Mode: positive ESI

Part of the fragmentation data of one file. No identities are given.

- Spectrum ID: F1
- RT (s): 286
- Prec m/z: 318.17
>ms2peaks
163.0734 (21)
193.0870 (94)
237.1158 (99)
254.1191 (35)
258.1474 (20)
268.1351 (98)
269.1385 (28)
271.1224 (84)
286.1442 (238)
287.1493 (49)
318.1680 (999)
